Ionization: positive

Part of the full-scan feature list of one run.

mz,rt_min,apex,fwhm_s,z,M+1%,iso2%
569.563,16.39,3.1e1,3,-,-,-
399.316,16.39,2.9e1,3,-,-,-
485.385,16.39,2.3e1,5,-,-,-
170.101,16.39,1.6e1,4,-,-,-
186.978,16.39,1.6e1,11,-,-,-
588.546,16.40,5.1e1,6,-,-,-
605.565,16.40,4.3e1,5,-,-,-
688.662,16.40,3.6e1,3,-,-,-
413.270,16.40,3.4e1,4,-,-,-
535.493,16.40,2.9e1,4,-,-,-
665.637,16.40,2.8e1,5,-,-,-
445.310,16.40,2.7e1,7,-,-,-
443.338,16.40,2.5e1,4,-,-,-
570.587,16.40,1.9e1,3,-,-,-
149.931,16.40,9.7e0,7,-,-,-
658.604,16.41,3.9e1,7,-,-,-
143.964,16.41,3.7e1,10,-,-,-
574.519,16.41,3.5e1,4,-,-,-
546.494,16.41,2.3e1,4,-,-,-
533.483,16.41,1.7e1,3,-,-,-
876.673,16.41,1.0e1,4,-,-,-
551.538,16.41,3.6e1,7,-,-,-
577.553,16.41,3.6e1,9,-,-,-
617.572,16.41,3.3e1,6,-,-,-
692.695,16.41,3.0e1,5,-,-,-
521.477,16.41,1.7e1,4,-,-,-
708.492,16.41,1.4e1,7,-,-,-
129.988,16.41,1.1e1,3,-,-,-
648.639,16.42,5.6e1,7,-,-,-
644.596,16.42,4.8e1,11,-,-,-
633.609,16.42,4.2e1,10,-,-,-
881.594,16.42,2.4e1,4,-,-,-
509.465,16.42,2.0e1,5,-,-,-
673.643,16.42,2.0e1,3,-,-,-
622.615,16.43,5.6e1,11,-,-,-
650.645,16.43,4.7e1,4,-,-,-
593.567,16.43,4.7e1,5,-,-,-
401.282,16.43,3.7e1,8,-,-,-
548.511,16.43,3.7e1,9,-,-,-
638.656,16.43,3.1e1,6,-,-,-
586.517,16.43,2.8e1,5,-,-,-
598.611,16.43,2.6e1,8,-,-,-
561.507,16.43,2.5e1,7,-,-,-
541.539,16.43,2.2e1,3,-,-,-
927.215,16.43,1.9e1,3,-,-,-
394.359,16.43,1.1e1,4,-,-,-
624.636,16.44,4.8e1,8,-,-,-
581.575,16.44,4.4e1,10,-,-,-
565.551,16.44,4.2e1,12,-,-,-
690.669,16.44,3.9e1,4,-,-,-
670.616,16.44,3.5e1,8,-,-,-
184.990,16.44,2.7e1,7,-,-,-
718.706,16.44,2.5e1,9,-,-,-
582.580,16.45,5.5e1,5,-,-,-
538.531,16.45,5.3e1,9,-,-,-
562.523,16.45,4.8e1,7,-,-,-
595.589,16.45,4.4e1,7,-,-,-
524.506,16.45,4.4e1,10,-,-,-
630.580,16.45,4.4e1,12,-,-,-
511.500,16.45,2.7e1,5,-,-,-
558.492,16.45,2.5e1,7,-,-,-
556.583,16.45,2.3e1,5,-,-,-
506.473,16.45,2.0e1,6,-,-,-
833.618,16.45,1.3e1,4,-,-,-
550.519,16.46,5.3e1,11,-,-,-
645.592,16.46,3.4e1,5,-,-,-
534.500,16.46,3.1e1,10,-,-,-
399.309,16.46,2.9e1,2,-,-,-
429.317,16.46,2.5e1,6,-,-,-
542.547,16.46,2.2e1,5,-,-,-
371.281,16.46,2.0e1,14,-,-,-
466.417,16.46,1.6e1,7,-,-,-
149.024,16.46,1.4e1,9,-,-,-
677.455,16.46,9.0e0,5,-,-,-
313.236,16.46,3.3e1,11,-,-,-
626.561,16.46,3.0e1,10,-,-,-
668.602,16.46,2.1e1,4,-,-,-
494.462,16.46,2.0e1,3,-,-,-
726.660,16.46,1.3e1,5,-,-,-
447.360,16.46,1.1e1,5,-,-,-
676.670,16.47,3.4e1,5,-,-,-
629.557,16.47,3.1e1,9,-,-,-
659.607,16.47,2.7e1,5,-,-,-
570.458,16.47,2.6e1,3,-,-,-
141.980,16.47,1.9e1,6,-,-,-
730.715,16.47,1.8e1,3,-,-,-
674.652,16.48,3.7e1,4,-,-,-
665.456,16.48,1.6e1,4,-,-,-
408.366,16.48,1.6e1,9,-,-,-
607.589,16.49,5.1e1,4,-,-,-
536.506,16.49,4.1e1,11,-,-,-
663.652,16.49,2.8e1,5,-,-,-
570.470,16.49,2.6e1,4,-,-,-
689.651,16.49,2.4e1,8,-,-,-
528.553,16.49,2.1e1,7,-,-,-
489.334,16.49,2.0e1,4,-,-,-
424.376,16.49,1.7e1,5,-,-,-
471.351,16.49,1.1e1,4,-,-,-
550.531,16.50,4.9e1,7,-,-,-
619.578,16.50,4.3e1,4,-,-,-
445.323,16.50,2.7e1,5,-,-,-
217.105,16.50,2.6e1,7,-,-,-
671.595,16.50,2.0e1,4,-,-,-
357.261,16.51,3.8e1,8,-,-,-
532.477,16.51,2.1e1,6,-,-,-
575.415,16.51,1.6e1,5,-,-,-
339.340,16.51,1.4e1,4,-,-,-
450.391,16.51,1.1e1,4,-,-,-
638.634,16.52,4.5e1,6,-,-,-
650.654,16.52,4.4e1,3,-,-,-
660.640,16.52,4.3e1,14,-,-,-
508.484,16.52,2.7e1,9,-,-,-
537.513,16.52,2.6e1,4,-,-,-
655.580,16.52,2.2e1,5,-,-,-
750.524,16.52,2.1e1,5,-,-,-
649.445,16.52,1.5e1,5,-,-,-
731.718,16.52,8.2e0,5,-,-,-
552.540,16.52,5.2e1,9,-,-,-
605.568,16.52,4.7e1,8,-,-,-
700.663,16.52,2.2e1,4,-,-,-
749.531,16.52,2.2e1,5,-,-,-
616.562,16.53,4.0e1,7,-,-,-
563.519,16.53,3.8e1,11,-,-,-
146.982,16.53,3.8e1,8,-,-,-
112.087,16.53,2.6e1,11,-,-,-
598.604,16.53,2.4e1,3,-,-,-
688.659,16.53,2.3e1,3,-,-,-
710.644,16.53,1.3e1,5,-,-,-
336.307,16.53,1.3e1,4,-,-,-
633.608,16.54,3.8e1,3,-,-,-
549.503,16.54,3.2e1,7,-,-,-
445.306,16.54,2.9e1,4,-,-,-
526.420,16.54,1.8e1,3,-,-,-
646.616,16.55,5.2e1,7,-,-,-
577.534,16.55,4.1e1,8,-,-,-
678.665,16.55,3.3e1,5,-,-,-
510.495,16.55,3.3e1,7,-,-,-
184.983,16.55,2.0e1,4,-,-,-
136.024,16.55,1.3e1,3,-,-,-
479.415,16.56,1.2e1,3,-,-,-
692.505,16.56,1.1e1,4,-,-,-
149.933,16.56,9.1e0,10,-,-,-
632.601,16.57,5.6e1,6,-,-,-
554.553,16.57,4.9e1,3,-,-,-
548.503,16.57,4.1e1,7,-,-,-
579.557,16.57,4.1e1,6,-,-,-
601.541,16.57,3.1e1,4,-,-,-
535.485,16.57,3.0e1,10,-,-,-
498.493,16.57,2.5e1,6,-,-,-
341.268,16.57,1.5e1,6,-,-,-
369.292,16.57,1.3e1,3,-,-,-
385.300,16.57,3.6e1,5,-,-,-
575.528,16.57,3.5e1,5,-,-,-
539.521,16.57,2.8e1,10,-,-,-
103.957,16.57,2.5e1,13,-,-,-
561.490,16.57,2.4e1,3,-,-,-
733.546,16.57,2.1e1,8,-,-,-
569.591,16.57,2.0e1,4,-,-,-
514.521,16.57,1.9e1,4,-,-,-
483.454,16.57,1.4e1,5,-,-,-
324.332,16.58,5.5e1,4,-,-,-
568.573,16.58,5.1e1,13,-,-,-
588.543,16.58,3.8e1,10,-,-,-
565.550,16.58,3.7e1,7,-,-,-
676.661,16.58,3.6e1,9,-,-,-
639.543,16.58,2.2e1,6,-,-,-
558.498,16.58,2.2e1,5,-,-,-
250.174,16.58,1.8e1,4,-,-,-
593.574,16.59,5.3e1,8,-,-,-
642.580,16.59,3.4e1,9,-,-,-
693.462,16.59,1.8e1,5,-,-,-
538.524,16.60,4.6e1,4,1,56,-
672.639,16.60,3.4e1,2,-,-,-
718.696,16.60,2.7e1,4,-,-,-
627.558,16.60,2.5e1,7,-,-,-
617.464,16.60,2.5e1,3,-,-,-
673.621,16.60,2.5e1,5,-,-,-
519.464,16.60,2.1e1,5,-,-,-
139.992,16.60,1.9e1,4,-,-,-
708.546,16.60,1.7e1,3,-,-,-
491.417,16.61,2.1e1,7,-,-,-
186.979,16.61,7.9e0,3,-,-,-
590.562,16.62,4.5e1,5,-,-,-
406.323,16.62,4.0e1,6,-,-,-
644.604,16.62,3.9e1,8,-,-,-
635.612,16.62,3.7e1,4,-,-,-
508.474,16.62,2.7e1,3,-,-,-
184.989,16.62,2.2e1,4,-,-,-
339.337,16.62,1.6e1,4,-,-,-
605.579,16.62,4.3e1,5,-,-,-
587.514,16.62,3.0e1,5,-,-,-
522.504,16.62,3.0e1,10,-,-,-
684.619,16.62,2.7e1,7,-,-,-
534.486,16.62,2.6e1,4,-,-,-
571.485,16.62,1.7e1,3,-,-,-
661.452,16.62,1.7e1,5,-,-,-
562.529,16.63,4.7e1,8,-,-,-
396.326,16.63,1.5e1,6,-,-,-
677.664,16.63,1.2e1,4,-,-,-
536.518,16.64,4.8e1,12,-,-,-
